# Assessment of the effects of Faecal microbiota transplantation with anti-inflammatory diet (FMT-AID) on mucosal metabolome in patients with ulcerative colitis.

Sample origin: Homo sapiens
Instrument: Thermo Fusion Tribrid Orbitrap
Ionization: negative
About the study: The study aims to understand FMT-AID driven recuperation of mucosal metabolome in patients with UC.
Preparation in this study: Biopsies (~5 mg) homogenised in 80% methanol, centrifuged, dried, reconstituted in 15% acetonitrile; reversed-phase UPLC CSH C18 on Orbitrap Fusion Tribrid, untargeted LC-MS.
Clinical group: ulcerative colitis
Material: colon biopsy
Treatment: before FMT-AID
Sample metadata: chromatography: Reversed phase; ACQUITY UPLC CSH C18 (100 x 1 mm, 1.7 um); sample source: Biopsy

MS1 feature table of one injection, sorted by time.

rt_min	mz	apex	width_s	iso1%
10.53	478.2940	3.6e4	46	-
10.53	810.5301	3.0e4	37	-
10.53	477.1792	2.9e4	11	-
10.53	419.2570	2.6e4	112	-
10.53	511.2744	2.0e4	80	-
10.53	733.5508	2.0e4	25	-
10.53	353.2158	2.0e4	48	-
10.53	484.2763	1.9e4	118	-
10.53	886.5545	1.8e4	41	-
10.53	812.5465	1.6e4	34	-
10.53	701.5136	1.6e4	37	-
10.53	546.2828	1.4e4	29	-
10.53	693.6238	1.3e4	21	-
10.53	834.5296	1.3e4	25	-
10.53	199.0976	1.3e4	46	-
10.53	394.1752	1.3e4	25	-
10.53	778.5668	1.2e4	14	-
10.53	325.1484	1.2e4	25	-
10.53	323.2231	1.2e4	7	-
10.53	68.9955	1.1e4	12	-
10.53	516.1825	1.1e4	7	-
10.56	407.2570	9.6e4	21	23
10.56	522.2839	7.4e4	116	29
10.56	424.2471	6.2e4	11	-
10.56	391.2257	6.1e4	118	25
10.56	409.2727	5.0e4	14	27
10.56	854.5927	4.1e4	29	-
10.56	525.3260	3.4e4	118	-
10.56	283.2281	3.1e4	11	-
10.56	315.1968	2.3e4	7	-
10.56	465.2332	2.2e4	14	-
10.56	528.2638	2.2e4	55	-
10.56	434.2760	1.5e4	11	-
10.56	496.2830	1.4e4	59	-
10.56	521.2950	1.3e4	36	-
10.56	514.3297	1.3e4	16	-
10.56	142.9289	1.2e4	32	-
10.56	596.3632	1.1e4	34	-
10.56	127.0148	1.1e4	16	-
10.56	118.9326	1.0e4	12	-
10.59	395.1748	3.2e4	9	-
10.59	112.9877	1.0e4	18	-
10.59	276.1720	9.8e3	21	-
10.62	377.2730	8.8e4	59	20
10.62	285.2437	5.7e4	11	-
10.62	562.3152	3.8e4	7	-
10.62	355.3218	2.2e4	16	-
10.62	553.3214	1.3e4	43	-
10.62	508.2758	1.2e4	45	-
10.62	211.0612	9.9e3	12	-
10.65	372.3120	6.0e4	11	25
10.65	360.1607	5.4e4	7	-
10.65	447.2518	4.5e4	114	26
10.65	507.3152	3.7e4	125	-
10.65	362.2833	2.7e4	12	-
10.65	662.3317	2.6e4	9	-
10.65	427.2622	2.3e4	7	-
10.65	378.2418	2.1e4	20	-
10.65	329.2699	1.6e4	9	-
10.65	498.2982	1.6e4	64	-
10.65	483.2955	1.5e4	105	-
10.65	513.2745	1.5e4	110	-
10.65	642.4051	1.5e4	36	-
10.65	523.3102	1.3e4	9	-
10.65	645.3284	9.8e3	7	-
10.71	365.2323	3.7e4	11	-
10.71	564.2402	3.5e4	12	-
10.71	600.2899	2.9e4	12	-
10.71	464.2952	2.9e4	9	-
10.71	464.3327	2.7e4	9	-
10.71	501.2201	1.4e4	20	-
10.71	342.1993	1.4e4	105	-
10.74	405.1740	3.1e4	11	-
10.74	333.1841	2.2e4	11	-
10.74	592.2663	1.5e4	9	-
10.74	255.0164	1.4e4	45	-
10.74	311.1794	1.3e4	48	-
10.77	442.1666	7.8e4	14	21
10.77	594.3960	7.3e4	9	42
10.77	395.2440	4.2e4	7	-
10.77	464.3349	3.9e4	12	-
10.77	403.1638	3.2e4	14	-
10.77	284.2233	2.8e4	7	-
10.77	483.2094	2.6e4	14	-
10.77	400.1560	2.4e4	11	-
10.77	314.1679	2.0e4	118	-
10.77	183.0299	1.7e4	55	-
10.77	325.2383	1.6e4	9	-
10.77	464.3396	1.6e4	7	-
10.77	497.2584	1.5e4	112	-
10.77	325.1732	1.5e4	89	-
10.77	367.2313	1.5e4	57	-
10.77	232.9319	1.4e4	57	-
10.77	492.1819	1.4e4	9	-
10.77	636.2535	1.3e4	7	-
10.80	437.3040	8.3e4	12	27
10.80	381.1956	6.4e4	5	-
10.80	427.2012	5.4e4	5	-
10.80	374.1322	4.7e4	11	-
10.80	118.9267	4.5e4	62	-
10.80	301.2386	3.3e4	14	-
10.80	130.9289	2.7e4	98	-
10.80	229.0541	2.4e4	146	-
10.80	285.1263	1.8e4	73	-
10.80	418.3095	1.6e4	7	-
10.80	376.1294	1.4e4	7	-
10.80	136.8915	1.3e4	11	-
10.83	313.2386	6.1e4	11	-
10.83	496.3411	5.6e4	14	29
10.83	494.3253	5.2e4	12	23
10.83	438.2628	4.8e4	9	-
10.83	457.1573	3.7e4	7	-
10.83	384.1611	2.8e4	14	-
10.83	249.1531	2.1e4	64	-
10.83	365.2253	2.0e4	7	-
10.83	102.9377	1.7e4	144	-
10.83	118.9326	1.6e4	21	-
10.83	117.9361	1.2e4	14	-
10.83	153.0192	1.1e4	71	-
10.83	133.0141	1.1e4	12	-
10.83	227.1290	1.1e4	59	-
10.83	511.2572	1.1e4	20	-
10.83	171.0121	1.1e4	39	-
10.83	693.6239	1.1e4	18	-
10.86	299.2230	4.8e4	18	-
10.86	612.3311	2.3e4	11	-
10.86	532.3411	2.1e4	11	-
10.86	379.2688	2.1e4	68	-
10.86	397.2356	1.5e4	7	-
10.86	168.0302	1.4e4	62	-
10.86	103.0035	1.2e4	57	-
10.86	109.0293	1.0e4	16	-
10.86	325.2486	1.0e4	61	-
10.89	333.2204	7.3e4	11	-
10.89	711.4233	5.8e4	9	-
10.89	367.2468	5.0e4	9	-
10.89	335.2360	4.2e4	11	-
10.89	467.3146	2.9e4	12	-
10.89	335.2175	2.3e4	9	-
10.89	440.2237	1.8e4	9	-
10.89	130.9279	1.5e4	118	-
10.92	554.3829	3.5e4	12	33
10.92	594.2824	1.9e4	9	-
10.92	333.2799	1.3e4	9	-
10.92	351.1865	1.3e4	11	-
10.92	682.5914	1.3e4	27	-
10.92	279.1601	1.0e4	14	-
10.95	295.2280	8.3e4	9	-
10.95	544.2665	6.7e4	11	22
10.95	554.4792	4.3e4	32	39
10.95	727.4183	3.4e4	7	-
10.95	473.2827	2.6e4	84	-
10.95	382.3408	1.4e4	27	-
10.95	115.9235	1.2e4	16	-
10.95	325.1754	1.2e4	14	-
10.95	457.2272	1.2e4	9	-
10.95	542.3243	1.0e4	12	-
10.95	186.1135	1.0e4	41	-
10.98	341.2069	2.9e4	121	-
10.98	440.2502	2.2e4	78	-
10.98	537.4162	1.1e4	11	-
10.98	325.1482	9.7e3	21	-
11.01	283.2644	8.3e4	20	20
11.01	464.2785	6.6e4	9	-
11.01	595.2892	2.2e4	121	-
11.01	544.4506	2.2e4	27	-
11.01	365.2699	2.2e4	9	-
11.01	534.3182	2.2e4	7	-
11.01	735.2510	2.0e4	9	-
11.01	428.1873	2.0e4	11	-
11.01	325.1958	1.8e4	53	-
11.01	570.2828	1.6e4	9	-
11.01	650.4584	1.6e4	9	-
11.01	329.2699	1.5e4	18	-
11.01	470.2605	1.1e4	32	-
11.01	101.9413	9.6e3	12	-
11.04	470.1978	5.3e4	14	24
11.04	434.2678	4.0e4	9	-
11.04	431.1951	3.2e4	12	-
11.04	760.5586	2.4e4	25	47
11.04	614.3466	2.3e4	16	-
11.04	412.1926	2.0e4	11	-
11.04	375.2307	1.8e4	112	-
11.04	303.2003	1.7e4	110	-
11.04	339.2539	1.6e4	12	-
11.04	402.1634	1.6e4	9	-
11.04	640.4252	1.3e4	14	-
11.04	624.3944	1.3e4	16	-
11.04	403.2621	1.3e4	52	-
11.04	145.9309	1.2e4	16	-
11.04	508.3185	1.2e4	12	-
11.04	467.3744	1.2e4	18	-
11.04	311.1583	1.1e4	55	-
11.04	351.2542	1.1e4	18	-
11.04	751.5490	1.0e4	11	-
11.07	381.3376	4.6e4	34	-
11.07	760.3895	3.8e4	5	-
11.07	688.4001	2.9e4	9	43
11.07	319.1915	2.7e4	25	-
11.07	564.3446	2.3e4	12	-
